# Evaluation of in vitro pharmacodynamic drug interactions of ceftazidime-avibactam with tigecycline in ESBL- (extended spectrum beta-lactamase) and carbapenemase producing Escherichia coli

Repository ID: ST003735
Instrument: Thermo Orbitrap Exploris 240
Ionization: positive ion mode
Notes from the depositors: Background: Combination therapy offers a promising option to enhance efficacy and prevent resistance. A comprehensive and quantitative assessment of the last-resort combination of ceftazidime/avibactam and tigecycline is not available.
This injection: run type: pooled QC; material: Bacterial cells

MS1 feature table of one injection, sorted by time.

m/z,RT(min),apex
337.2230,2.37,8.0e5
374.1708,2.37,6.3e5
277.1178,2.39,3.1e6
251.1416,2.39,1.1e6
87.0996,2.39,6.9e5
553.2288,2.41,8.4e5
229.1471,2.41,6.9e5
505.3016,2.42,5.5e6
754.5060,2.42,2.0e6
521.2965,2.42,1.0e6
618.3487,2.42,7.6e5
268.1037,2.42,7.6e5
599.3277,2.42,7.3e5
99.0915,2.44,4.6e6
306.1081,2.44,2.2e6
360.1933,2.44,1.2e6
333.2211,2.44,9.5e5
615.3589,2.45,5.0e6
572.4010,2.45,3.8e6
550.2863,2.45,2.0e6
489.3642,2.45,1.7e6
305.1492,2.45,1.4e6
288.0975,2.45,1.3e6
698.3954,2.45,6.7e5
376.2228,2.47,2.9e6
199.1803,2.47,2.1e6
544.3334,2.47,1.4e6
61.2969,2.47,1.1e6
604.3335,2.47,8.6e5
525.3753,2.47,6.4e5
246.1832,2.48,4.1e6
358.2082,2.48,1.5e6
576.3959,2.48,1.1e6
209.1283,2.48,9.3e5
505.2286,2.48,7.1e5
426.3070,2.48,6.6e5
537.3753,2.50,1.0e6
323.1387,2.50,9.9e5
360.1951,2.50,9.5e5
570.3489,2.50,6.9e5
245.2010,2.51,9.1e5
228.4180,2.51,7.5e5
397.2441,2.51,5.8e5
657.3961,2.53,1.6e6
245.2392,2.53,1.2e6
245.1723,2.53,9.7e5
659.4328,2.53,7.7e5
477.2468,2.53,7.4e5
562.3801,2.53,7.0e5
245.1357,2.53,6.5e5
245.1940,2.54,3.4e6
558.3856,2.54,1.8e6
461.2730,2.54,1.6e6
118.1225,2.54,1.6e6
392.1924,2.54,1.6e6
644.4415,2.54,9.6e5
89.0418,2.54,7.6e5
590.3542,2.54,7.0e5
435.2574,2.54,6.6e5
268.1290,2.56,3.8e6
227.1389,2.56,3.1e6
560.4011,2.56,2.7e6
199.1440,2.56,2.5e6
657.4549,2.56,2.3e6
740.4904,2.56,2.2e6
574.4169,2.56,2.0e6
287.1599,2.56,1.9e6
245.1965,2.56,1.5e6
231.1622,2.56,1.2e6
245.2360,2.56,1.0e6
254.1171,2.56,1.0e6
641.4222,2.56,7.7e5
445.3016,2.56,7.5e5
566.3655,2.57,1.2e6
580.3818,2.57,1.0e6
712.4229,2.57,5.5e5
137.0456,2.59,3.7e6
328.2078,2.59,8.5e5
251.1567,2.61,2.2e6
228.1706,2.61,1.3e6
258.1443,2.61,8.2e5
87.0996,2.61,6.6e5
251.1413,2.62,1.5e6
715.4224,2.62,1.1e6
306.1082,2.62,1.0e6
468.2448,2.62,9.5e5
94.0650,2.64,8.0e5
766.5060,2.65,2.7e6
385.2806,2.65,8.2e5
186.1024,2.65,6.9e5
251.1584,2.67,2.0e6
328.2355,2.67,1.3e6
229.1620,2.67,8.2e5
677.4200,2.67,7.0e5
578.3655,2.68,3.6e6
293.1129,2.68,2.5e6
251.1601,2.68,1.4e6
255.1701,2.68,8.7e5
169.1335,2.68,7.7e5
498.3279,2.68,6.6e5
643.4380,2.70,2.8e6
70.0650,2.70,2.7e6
183.1127,2.70,1.5e6
366.1786,2.70,1.2e6
405.1654,2.70,7.8e5
229.1182,2.71,5.2e6
457.2289,2.71,2.3e6
627.3700,2.71,6.5e5
259.1108,2.71,5.4e5
557.3732,2.73,8.2e5
328.2392,2.73,5.3e5
329.2200,2.74,1.7e6
281.1767,2.74,6.4e5
653.3857,2.74,6.1e5
530.3178,2.74,5.3e5
300.1551,2.76,1.6e6
245.1495,2.76,1.3e6
521.2239,2.76,1.0e6
120.0806,2.76,8.2e5
369.1654,2.78,6.1e6
326.1708,2.78,1.6e6
657.4429,2.78,1.1e6
231.1629,2.78,1.1e6
279.1595,2.79,9.9e5
166.0722,2.79,8.4e5
554.3177,2.79,5.8e5
325.1755,2.81,1.3e6
647.3276,2.81,6.5e5
687.4098,2.81,6.4e5
360.1953,2.82,4.6e6
61.0395,2.82,1.3e6
229.1473,2.82,9.6e5
280.1674,2.82,9.3e5
594.3852,2.82,7.4e5
289.1545,2.82,5.6e5
251.1432,2.84,1.6e6
328.2128,2.84,1.3e6
749.4071,2.84,1.0e6
539.3182,2.85,9.5e5
279.1621,2.85,8.2e5
306.1083,2.87,1.6e6
253.1572,2.87,1.5e6
370.1687,2.87,1.1e6
578.3180,2.87,7.3e5
156.1130,2.88,1.2e6
288.0978,2.88,9.2e5
70.0650,2.91,2.3e6
558.3280,2.91,1.9e6
247.1189,2.91,1.6e6
721.3869,2.91,1.4e6
120.0807,2.91,1.3e6
124.0392,2.91,1.3e6
378.2134,2.91,1.0e6
164.0705,2.91,7.3e5
251.2045,2.91,5.7e5
252.1474,2.93,3.0e6
251.1417,2.93,1.5e6
409.2525,2.93,1.4e6
229.1475,2.93,1.0e6
741.4285,2.93,7.4e5
272.1392,2.93,5.4e5
721.4487,2.95,8.6e5
251.1632,2.95,5.6e5
240.1018,2.98,5.9e6
472.2482,2.98,2.0e6
76.0392,2.98,5.4e5
350.2072,2.99,4.5e6
122.0810,2.99,4.4e6
114.0661,2.99,3.5e6
120.0807,2.99,2.3e6
644.3759,2.99,2.3e6
735.3916,2.99,8.9e5
209.1284,2.99,6.9e5
219.1127,2.99,5.3e5
521.1729,3.01,9.2e5
206.1175,3.01,6.2e5
719.4331,3.01,5.9e5
85.0759,3.02,1.1e6
513.2679,3.02,8.1e5
289.1755,3.02,5.3e5
445.3018,3.04,2.2e6
245.1283,3.04,1.0e6
362.2110,3.04,9.5e5
416.2153,3.04,7.0e5
261.0902,3.05,3.8e6
120.0807,3.05,2.3e6
580.3703,3.05,9.3e5
607.3805,3.05,9.0e5
189.1021,3.05,8.8e5
624.3967,3.05,8.5e5
658.3794,3.05,8.5e5
699.3912,3.05,8.0e5
231.1586,3.05,8.0e5
266.1511,3.05,6.3e5
219.1491,3.05,5.6e5
787.4586,3.05,5.6e5
635.4117,3.05,5.4e5
285.1343,3.07,3.9e6
525.2704,3.07,2.6e6
622.3802,3.07,2.3e6
